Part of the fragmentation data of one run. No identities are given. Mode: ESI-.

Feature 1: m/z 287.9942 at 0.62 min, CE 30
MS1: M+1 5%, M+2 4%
<x>59.0139 61.9882 197.1889 227.9739</x>
<rel_int>1.00 0.13 0.11 0.14</rel_int>

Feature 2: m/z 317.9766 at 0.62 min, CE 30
<x>59.0139 61.9882 62.0226 95.8932 145.0415 150.0429 229.1593 282.0848</x>
<rel_int>1.00 0.55 0.32 0.27 0.28 0.33 0.61 0.60</rel_int>

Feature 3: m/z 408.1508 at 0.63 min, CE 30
<x>55.7936 60.9579 61.9883 92.5494 154.7048 174.5952 178.0573 288.4019</x>
<rel_int>0.33 0.33 1.00 0.42 0.37 0.40 0.36 0.37</rel_int>

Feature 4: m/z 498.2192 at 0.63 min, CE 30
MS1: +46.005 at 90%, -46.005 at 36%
<x>59.0139 61.9885 226.2277 280.1910 330.3686</x>
<rel_int>0.61 1.00 0.46 0.43 0.52</rel_int>

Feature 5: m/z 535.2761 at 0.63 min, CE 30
<x>59.0140 61.3223 64.0112 108.1730 200.4467 214.5045 222.7996</x>
<rel_int>1.00 0.71 0.73 0.64 0.79 0.66 0.65</rel_int>

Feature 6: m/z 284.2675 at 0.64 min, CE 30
<x>59.0139 67.9647 167.1072 284.2676</x>
<rel_int>0.23 0.09 0.08 1.00</rel_int>

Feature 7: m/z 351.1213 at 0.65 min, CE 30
<x>53.2415 58.1741 58.5731 60.9181 68.1081 89.6269 140.5047</x>
<rel_int>0.90 0.89 0.94 0.89 1.00 0.87 0.94</rel_int>

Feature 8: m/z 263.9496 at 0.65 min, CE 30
<x>61.9885 69.0343 143.0860 159.9710 193.1235 209.9793 217.2726 259.7796</x>
<rel_int>1.00 0.54 0.56 0.64 0.83 0.53 0.57 0.62</rel_int>

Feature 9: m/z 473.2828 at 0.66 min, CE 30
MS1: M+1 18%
<x>59.0138 82.0482 199.0980 214.1824 473.2831</x>
<rel_int>0.63 0.03 0.03 0.03 1.00</rel_int>

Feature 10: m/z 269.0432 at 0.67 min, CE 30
<x>57.0345 59.0139 92.9282 99.0089 112.9879 173.0098</x>
<rel_int>0.33 0.69 0.30 1.00 0.70 0.86</rel_int>

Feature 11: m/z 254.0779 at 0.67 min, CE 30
<x>61.9886 111.8942 156.1968 210.1586 212.0683 218.1033</x>
<rel_int>0.33 0.32 0.30 0.39 0.37 1.00</rel_int>

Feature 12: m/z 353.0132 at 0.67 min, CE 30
<x>61.9882 225.0085 299.0265</x>
<rel_int>0.11 0.33 1.00</rel_int>

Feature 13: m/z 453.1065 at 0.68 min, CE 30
<x>52.9414 61.9883 110.9906 155.0316</x>
<rel_int>0.47 1.00 0.55 0.41</rel_int>

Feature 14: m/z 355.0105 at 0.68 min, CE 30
<x>57.9780 59.0139 185.8266 225.0079 277.1224 299.0272 301.0237</x>
<rel_int>0.10 0.42 0.12 0.19 1.00 0.40 0.17</rel_int>

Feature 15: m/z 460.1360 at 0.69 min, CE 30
<x>59.0139 61.9882 73.0768 106.0918</x>
<rel_int>0.30 1.00 0.14 0.16</rel_int>

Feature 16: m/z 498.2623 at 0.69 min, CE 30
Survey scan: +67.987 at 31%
<x>57.8559 61.9883 109.2599 138.2278 186.2155 244.4548 498.2621</x>
<rel_int>0.32 0.69 0.29 0.33 0.31 0.30 1.00</rel_int>

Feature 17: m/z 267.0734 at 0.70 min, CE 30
<x>59.0141 92.9279 135.0312 139.0771 194.0390 214.7950 256.0125 267.0716</x>
<rel_int>0.80 0.83 1.00 0.68 0.64 0.60 0.60 0.97</rel_int>

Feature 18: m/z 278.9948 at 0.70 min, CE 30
<x>59.0140 115.0401 151.1151 177.1061</x>
<rel_int>1.00 0.62 0.47 0.42</rel_int>

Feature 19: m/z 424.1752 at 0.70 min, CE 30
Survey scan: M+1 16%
<x>61.9883 72.0067 75.2267 201.6453</x>
<rel_int>1.00 0.05 0.05 0.05</rel_int>

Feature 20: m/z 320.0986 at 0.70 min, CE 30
<x>57.9658 59.0139 61.9882 141.0171 199.1475 297.2539</x>
<rel_int>0.09 0.29 1.00 0.31 0.10 0.10</rel_int>

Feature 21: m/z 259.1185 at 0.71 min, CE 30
<x>59.0138 87.0088 116.0511 218.0471 259.1211</x>
<rel_int>1.00 0.75 0.27 0.18 0.59</rel_int>

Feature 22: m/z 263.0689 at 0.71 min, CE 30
<x>59.0138 66.0009 116.0512 123.0462 175.1141 193.1242</x>
<rel_int>0.50 0.21 0.31 0.25 0.28 1.00</rel_int>

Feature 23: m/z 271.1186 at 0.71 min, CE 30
<x>59.0140 61.9546 87.0088 271.1210</x>
<rel_int>1.00 0.37 0.68 0.56</rel_int>

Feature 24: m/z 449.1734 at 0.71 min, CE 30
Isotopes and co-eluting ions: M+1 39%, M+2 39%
<x>59.0139 115.0405 118.2821 241.0907 255.5512</x>
<rel_int>0.94 1.00 0.73 0.71 0.75</rel_int>

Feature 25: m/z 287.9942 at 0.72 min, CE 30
<x>59.0138 97.9811 276.9750</x>
<rel_int>1.00 0.14 0.15</rel_int>

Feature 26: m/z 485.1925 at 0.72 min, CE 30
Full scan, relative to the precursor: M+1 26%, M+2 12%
<x>59.0138 141.0168 164.0711 296.0720 325.0121 390.3924</x>
<rel_int>0.50 0.63 1.00 0.10 0.12 0.11</rel_int>

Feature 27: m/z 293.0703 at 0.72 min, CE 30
<x>53.9885 59.0139 112.0323 164.8792 240.8243 293.0699</x>
<rel_int>0.08 0.18 0.10 0.09 0.10 1.00</rel_int>

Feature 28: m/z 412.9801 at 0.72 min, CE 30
<x>59.0138 87.0087 93.0499 115.0400</x>
<rel_int>1.00 0.26 0.26 0.34</rel_int>

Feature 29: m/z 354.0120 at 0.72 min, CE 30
<x>59.0140 162.0779 297.1690 346.9525</x>
<rel_int>0.91 1.00 0.90 0.84</rel_int>

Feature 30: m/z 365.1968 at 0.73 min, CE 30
<x>55.9693 59.0139 118.9693 277.1249 283.2621 332.3262</x>
<rel_int>0.53 0.84 1.00 0.61 0.49 0.48</rel_int>

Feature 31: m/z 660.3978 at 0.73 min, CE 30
<x>92.6514 120.4501 132.0765 180.7054 312.8573 331.3907</x>
<rel_int>0.95 0.83 0.92 1.00 0.95 0.96</rel_int>

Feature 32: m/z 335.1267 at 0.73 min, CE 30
<x>59.0139 64.8841 66.9892 137.8206 278.7333</x>
<rel_int>1.00 0.53 0.44 0.40 0.44</rel_int>

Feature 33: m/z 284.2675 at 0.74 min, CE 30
<x>59.0138 75.9630 133.0743 203.0847 284.2664</x>
<rel_int>1.00 0.12 0.14 0.16 0.80</rel_int>

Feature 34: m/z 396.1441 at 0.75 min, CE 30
<x>52.7235 53.5058 56.5789 61.9881 67.1517 80.7419 193.1107</x>
<rel_int>0.81 1.00 0.85 0.99 0.96 0.87 0.83</rel_int>

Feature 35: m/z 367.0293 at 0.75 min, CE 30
<x>59.0139 74.0373 123.0134 146.0824 179.0209 241.0723</x>
<rel_int>1.00 0.52 0.53 0.54 0.45 0.43</rel_int>

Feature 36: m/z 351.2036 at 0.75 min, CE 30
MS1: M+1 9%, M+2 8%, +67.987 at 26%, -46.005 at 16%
<x>59.0139 268.1990 337.2778 351.2037</x>
<rel_int>0.07 0.05 0.05 1.00</rel_int>

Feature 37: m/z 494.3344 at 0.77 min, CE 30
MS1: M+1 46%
<x>55.9747 364.2635 403.1052 494.3351</x>
<rel_int>0.08 0.08 0.08 1.00</rel_int>

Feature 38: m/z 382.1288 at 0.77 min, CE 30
<x>61.4565 61.9883 105.3630 157.1717</x>
<rel_int>0.43 1.00 0.40 0.40</rel_int>

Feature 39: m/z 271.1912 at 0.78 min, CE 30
<x>59.0138 271.1929</x>
<rel_int>1.00 0.69</rel_int>

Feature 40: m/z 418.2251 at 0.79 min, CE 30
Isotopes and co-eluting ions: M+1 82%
<x>59.0138 129.9922 141.0171 355.7214 407.6703</x>
<rel_int>1.00 0.29 0.35 0.22 0.27</rel_int>

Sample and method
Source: Caenorhabditis elegans
MS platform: Thermo Orbitrap ID-X Tribrid
Preparation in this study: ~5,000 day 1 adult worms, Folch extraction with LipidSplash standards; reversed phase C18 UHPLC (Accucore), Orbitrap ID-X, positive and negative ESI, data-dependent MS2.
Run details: material: whole worms (day 1 adults); time: day 1 adult; medium: NGM plates with OP50, 51 mM NaCl; method: negative mode lipidomics, C18; genotype: wild type
Dataset: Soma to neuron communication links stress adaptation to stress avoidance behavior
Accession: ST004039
